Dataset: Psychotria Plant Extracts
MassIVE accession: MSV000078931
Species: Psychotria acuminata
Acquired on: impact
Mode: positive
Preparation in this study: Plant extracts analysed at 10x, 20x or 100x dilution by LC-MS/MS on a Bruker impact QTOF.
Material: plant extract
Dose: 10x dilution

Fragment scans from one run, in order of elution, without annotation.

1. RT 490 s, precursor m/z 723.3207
mz,intensity
373.152,999
301.094,756
279.113,266
374.154,240
302.097,119
280.117,57
303.107,55
341.126,53
289.094,50
319.108,38
281.125,31
282.131,28
304.115,21
375.159,21

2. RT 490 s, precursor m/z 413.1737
mz,intensity
139.040,999
144.082,412
146.060,374
168.079,351
169.076,292
130.065,222
188.070,206
154.063,201
157.085,159
308.124,149
254.113,145
140.043,133
396.153,131
265.094,130
214.086,118
165.054,117
249.098,117
196.077,116
183.092,115
318.114,113
335.137,108
224.066,107
300.106,107
170.061,106
182.095,106
210.086,101
301.084,100
222.092,100
395.159,100
180.077,99
131.071,97
217.083,97
279.112,96
156.084,95
186.095,95
198.077,87

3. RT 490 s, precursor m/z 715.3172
mz,intensity
435.189,999
281.127,561
436.194,420
282.130,164
403.167,126
263.118,101
264.110,69
376.176,63
279.115,62
331.107,55
280.111,54
404.168,53
332.109,52
305.114,51
639.215,50
319.144,48
170.100,44
349.149,44
373.157,44
410.172,44
320.158,43
178.082,41
298.886,41
210.099,41
358.860,41
713.281,41
222.111,40
237.140,40
363.122,39
196.088,39
365.272,39
500.214,39
291.146,38
315.113,38
208.092,37
210.125,37

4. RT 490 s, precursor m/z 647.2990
mz,intensity
401.183,999
615.265,831
587.274,699
555.242,500
616.274,372
556.253,318
481.214,258
403.160,254
588.277,220
277.094,182
230.081,170
222.116,158
402.186,158
244.133,140
537.239,140
645.783,136
583.249,134
449.160,132
373.156,126
431.214,124
471.690,124
557.271,122
182.096,118
471.199,118
245.101,116
196.999,110
281.129,110
132.952,108
317.138,108
378.168,106
309.155,104
329.029,104
151.043,102
177.087,102
358.246,102
516.964,100

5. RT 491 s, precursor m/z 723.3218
mz,intensity
373.152,999
301.096,763
279.112,340
374.154,193
302.097,148
341.125,58
281.127,55
303.110,55
280.115,46
319.103,31
319.148,27
375.155,27
289.094,26
342.128,25

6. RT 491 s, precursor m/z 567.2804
mz,intensity
567.275,999
221.107,286
347.174,142
345.162,93
144.081,83
222.111,51
261.138,43
535.248,38
348.178,34
287.115,27
319.139,27
397.192,27
536.246,26
346.161,21
287.154,21
279.112,20
383.171,19
206.082,19
271.126,19
369.164,19
410.179,19
371.174,18
305.129,18
204.103,18
286.154,17
234.118,17
508.253,16
507.256,15
552.245,14
551.241,14
273.139,14
323.152,13
509.253,13
325.176,13
315.140,13
364.183,12

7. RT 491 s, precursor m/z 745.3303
mz,intensity
395.160,999
214.086,361
396.162,237
281.125,156
241.094,120
168.080,98
397.169,96
319.143,84
351.168,79
156.079,70
236.073,62
154.065,48
713.338,45
714.328,44
169.084,43
196.069,42
373.150,41
229.099,39
242.104,39
265.094,37
433.204,36
294.081,35
320.145,34
180.078,32
282.128,32
327.176,32
743.310,31
301.099,30
434.215,30
155.067,29
250.104,29
215.081,28
280.118,28
713.302,28
398.165,26
279.128,26

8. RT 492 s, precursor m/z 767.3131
mz,intensity
373.151,999
301.093,672
279.115,340
374.160,314
302.099,295
144.076,265
395.152,254
364.205,201
397.160,199
141.047,196
283.142,169
341.121,166
206.120,162
319.139,162
413.160,145
303.128,130
303.100,128
249.108,124
249.132,124
289.136,124
347.365,120
291.160,117
396.174,117
221.123,113
97.854,111
310.177,111
476.128,111
404.185,109
480.227,109
375.153,107
446.273,107
111.080,105
620.232,105
167.070,102
266.887,102
414.133,102

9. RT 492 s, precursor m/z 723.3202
mz,intensity
373.153,999
301.095,527
281.127,445
303.111,266
374.153,261
279.111,244
282.132,109
341.130,86
302.095,85
280.122,78
304.112,50
144.081,43
307.107,40
283.139,39
350.152,37
342.127,36
359.140,34
502.193,34
305.146,33
586.725,33
160.129,32
289.091,32
373.096,32
127.039,31
301.790,31
246.152,30
151.066,29
375.157,29
417.184,29
307.144,29
596.727,29
174.806,28
168.080,27
423.664,27
282.194,27
319.107,27

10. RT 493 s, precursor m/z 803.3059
mz,intensity
144.082,999
322.165,245
281.129,244
350.165,191
145.085,157
320.141,139
349.150,129
351.161,119
368.109,105
249.139,101
169.096,92
794.608,89
242.999,85
230.932,82
632.175,81
267.121,78
391.226,77
169.049,74
263.067,74
318.139,74
271.272,72
333.132,72
423.136,72
212.071,71
279.108,71
280.158,71
332.903,71
409.234,71
144.907,69
401.185,69
530.185,69
673.232,69
305.087,68
133.033,67
156.085,67
170.093,67

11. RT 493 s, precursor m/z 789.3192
mz,intensity
395.159,999
396.165,283
168.080,136
214.087,130
241.098,101
373.154,98
319.146,95
323.111,92
154.060,88
268.099,65
322.148,64
215.086,60
107.145,49
403.193,49
243.105,48
341.271,47
377.132,47
599.170,47
221.101,46
299.155,46
351.169,46
421.204,46
352.088,45
180.087,44
269.099,44
365.158,44
161.904,43
181.881,43
233.109,43
220.111,42
493.180,42
600.179,42
437.194,41
178.095,41
230.104,41
236.298,41

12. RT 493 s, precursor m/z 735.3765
mz,intensity
144.081,999
145.083,158
221.128,118
339.169,115
367.201,113
364.201,112
265.125,104
281.129,104
249.100,92
365.196,88
310.166,85
103.005,83
279.100,83
311.170,82
444.245,82
286.830,80
124.080,79
557.667,77
141.844,76
178.092,76
308.115,74
332.177,74
117.067,73
191.086,73
197.075,73
236.109,73
187.047,71
476.323,71
359.110,70
413.226,70
421.132,70
146.059,68
221.101,68
300.116,68
351.182,68
726.901,68

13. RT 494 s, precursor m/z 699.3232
mz,intensity
699.315,999
281.128,596
349.152,502
419.197,448
144.082,372
381.173,316
221.104,288
265.132,192
197.107,191
279.112,182
420.201,174
421.201,170
282.131,165
351.164,156
317.126,153
170.094,150
222.107,132
375.169,132
255.110,130
280.118,130
165.053,130
352.153,130
223.123,125
335.140,118
267.151,113
350.160,112
376.177,111
363.179,107
332.180,97
289.134,95
445.208,93
309.161,81
320.129,79
290.133,77
206.077,77
377.184,75

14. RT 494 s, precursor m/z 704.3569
mz,intensity
144.080,999
332.174,993
381.181,475
333.178,392
701.328,386
363.168,378
421.204,323
352.154,305
281.129,270
309.155,250
320.127,250
420.195,235
702.329,235
221.109,227
282.133,211
351.169,203
249.139,177
145.086,175
350.153,171
279.111,160
170.096,158
171.090,158
310.170,154
335.195,150
335.154,148
321.156,146
222.113,144
419.197,144
265.094,130
422.209,130
700.330,128
310.878,126
349.160,122
253.117,120
305.139,116
249.099,114

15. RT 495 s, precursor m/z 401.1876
mz,intensity
401.182,999
170.097,231
309.154,190
155.072,139
171.103,136
281.126,122
310.166,88
331.142,85
349.694,77
289.045,69
231.024,68
208.064,67
157.071,64
371.192,62
140.952,60
153.076,60
222.123,60
128.060,59
168.072,59
117.070,55
235.999,55
214.073,53
233.106,53
312.674,53
146.056,52
246.131,52
126.005,50
145.089,50
202.074,50
204.056,50
154.067,49
214.253,49
143.077,48
179.050,48
282.200,48
303.099,48

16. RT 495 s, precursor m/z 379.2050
mz,intensity
170.097,999
154.086,233
155.072,225
168.081,181
222.114,156
171.100,136
143.085,117
154.066,111
128.063,91
178.085,82
169.088,70
279.144,44
172.114,43
130.067,41
152.069,39
110.061,37
153.072,36
347.174,35
108.044,34
129.068,32
190.085,31
348.184,29
167.072,24
156.077,24
281.122,23
144.087,23
223.117,21
249.110,21

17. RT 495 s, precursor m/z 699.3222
mz,intensity
419.196,999
281.128,539
420.198,294
265.133,227
699.314,121
349.155,114
221.106,104
421.203,55
282.131,55
332.172,49
144.080,37
266.138,36
350.156,23
279.110,22

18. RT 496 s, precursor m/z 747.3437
mz,intensity
401.183,999
747.335,908
171.092,643
281.127,634
237.101,498
221.106,318
144.081,316
279.113,199
435.186,177
563.233,170
349.156,167
465.204,152
282.130,149
238.106,133
716.312,121
239.119,120
222.110,102
283.142,101
715.304,99
172.095,98
251.115,89
402.186,89
564.244,88
355.164,76
197.103,74
351.163,74
140.073,73
267.113,69
170.095,65
145.085,61
745.297,60
263.120,60
284.161,59
222.080,58
334.129,56
466.199,55

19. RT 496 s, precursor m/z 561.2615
mz,intensity
281.131,999
139.037,475
354.171,426
352.156,413
232.110,333
222.121,312
144.075,235
222.116,204
529.242,194
152.068,191
252.095,186
353.157,186
282.135,181
334.142,181
467.168,173
322.145,163
378.196,163
351.677,152
135.109,150
530.240,147
266.081,142
170.078,139
217.044,139
265.105,139
302.112,139
274.128,137
279.109,137
120.914,132
163.074,129
355.166,129
371.211,129
128.933,126
154.085,126
414.157,126
289.126,124
310.991,124

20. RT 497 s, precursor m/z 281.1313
mz,intensity
221.107,999
206.084,268
281.129,191
279.115,181
222.112,158
168.080,87
207.091,86
265.095,77
219.090,76
144.082,74
192.081,73
249.104,66
167.075,57
169.076,52
204.080,52
154.064,48
180.077,48
266.100,46
205.078,45
115.052,45
194.091,40
220.098,36
143.073,35
191.071,35
128.055,33
183.067,32
138.055,32
152.060,32
178.058,32
193.082,31
196.083,31
264.082,29
253.096,29
179.072,28
278.112,27
130.065,27

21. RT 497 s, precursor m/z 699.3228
mz,intensity
419.196,999
281.128,449
420.200,373
265.133,233
699.316,102
349.154,100
282.130,95
221.106,67
266.134,58
144.080,49
350.161,36
421.203,35
332.181,32
317.135,21
249.104,21

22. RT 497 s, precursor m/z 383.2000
mz,intensity
281.129,999
221.107,564
170.097,532
249.103,243
282.131,188
279.112,142
222.109,113
319.146,77
171.096,73
351.170,70
250.105,68
180.084,67
155.074,65
251.114,62
144.079,58
192.080,55
223.123,53
280.113,52
168.079,50
206.088,50
167.073,44
283.134,43
167.091,40
264.092,38
154.062,38
267.111,38
193.084,37
265.101,36
156.080,35
219.092,35
194.097,34
145.081,32
141.065,30
111.043,29
223.089,28
333.176,28

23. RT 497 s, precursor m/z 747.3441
mz,intensity
401.183,999
281.128,709
237.103,659
171.092,546
144.082,350
279.112,198
435.189,197
221.109,194
251.120,194
222.112,189
402.185,179
239.120,167
317.124,154
594.281,121
744.305,112
563.254,111
277.105,105
396.146,105
716.315,103
188.076,100
282.132,100
350.149,99
209.111,96
745.317,96
465.195,95
379.091,92
255.130,90
715.316,90
280.106,89
164.071,86
224.100,86
335.140,86
344.847,86
466.208,83
176.074,82
238.104,82

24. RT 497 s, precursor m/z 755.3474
mz,intensity
405.177,999
281.128,728
303.110,655
373.153,262
406.182,252
282.133,215
304.114,141
401.182,121
321.121,88
374.152,81
402.186,70
407.184,67
301.098,48
283.133,47
279.111,45
322.123,45
303.058,26
341.124,26
305.060,25
405.089,25
280.117,23
144.077,23
479.186,23
145.093,23
303.008,22
211.208,21
318.874,21
404.185,20

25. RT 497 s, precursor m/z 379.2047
mz,intensity
281.130,999
170.097,968
221.108,652
155.074,365
279.113,314
154.066,281
154.085,242
143.086,240
249.099,231
222.110,229
267.105,192
234.077,180
153.071,161
255.109,145
171.101,144
204.079,144
144.078,138
305.143,116
193.086,112
169.091,111
142.058,109
228.946,105
103.056,103
122.064,99
95.028,97
130.067,97
141.068,97
250.096,97
332.090,97
143.063,95
257.283,95
127.050,93
129.070,93
144.045,93
167.073,93
351.185,93

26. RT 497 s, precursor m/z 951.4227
mz,intensity
601.249,999
602.251,346
281.127,214
603.266,154
583.247,132
402.185,117
403.156,112
481.174,87
600.234,87
604.274,82
459.177,78
373.153,74
502.786,73
513.194,72
542.149,72
482.172,68
588.944,66
401.177,65
584.240,62
459.216,58
497.153,58
303.119,57
390.136,57
542.209,57
113.993,56
122.035,56
304.108,56
283.114,54
331.199,54
477.192,54
553.922,54
192.851,53
234.104,53
376.163,53
459.124,53
485.265,53

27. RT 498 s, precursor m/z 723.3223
mz,intensity
281.129,999
373.153,980
303.111,470
374.154,254
282.132,133
304.113,94
321.120,49
375.157,27

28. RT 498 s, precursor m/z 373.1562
mz,intensity
281.129,999
221.108,515
282.131,193
222.111,109
144.080,91
249.103,63
279.113,54
303.109,52
168.081,25
207.090,25
283.133,24
265.098,22
180.079,22
250.105,21

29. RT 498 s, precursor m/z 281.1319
mz,intensity
221.108,999
281.129,356
206.085,165
222.110,147
279.112,96
144.080,77
207.089,77
265.099,75
220.099,67
264.090,63
249.103,54
167.072,53
180.078,51
154.065,49
204.077,49
219.090,49
168.078,44
143.073,44
181.077,40
250.105,40
192.077,37
169.077,37
205.080,35
138.054,31
156.081,30
140.054,28
142.065,27
194.095,25
252.093,24
266.105,23
115.057,23
152.064,22
233.076,22
153.076,22
157.084,21
196.071,21

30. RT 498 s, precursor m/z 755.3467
mz,intensity
405.178,999
303.109,907
281.127,578
406.185,280
373.149,181
304.114,123
401.182,101
374.157,96
282.133,93
402.180,74
321.117,70
404.205,66
351.166,58
301.101,52
407.185,51
279.118,49
343.075,49
374.200,49
222.108,46
391.165,46
282.050,45
302.099,44
373.204,44
305.115,41
372.662,41
240.126,39
254.980,39
293.045,39
250.106,37
199.232,36
218.010,36
241.055,36
353.987,36
373.066,35
405.113,35
423.717,35
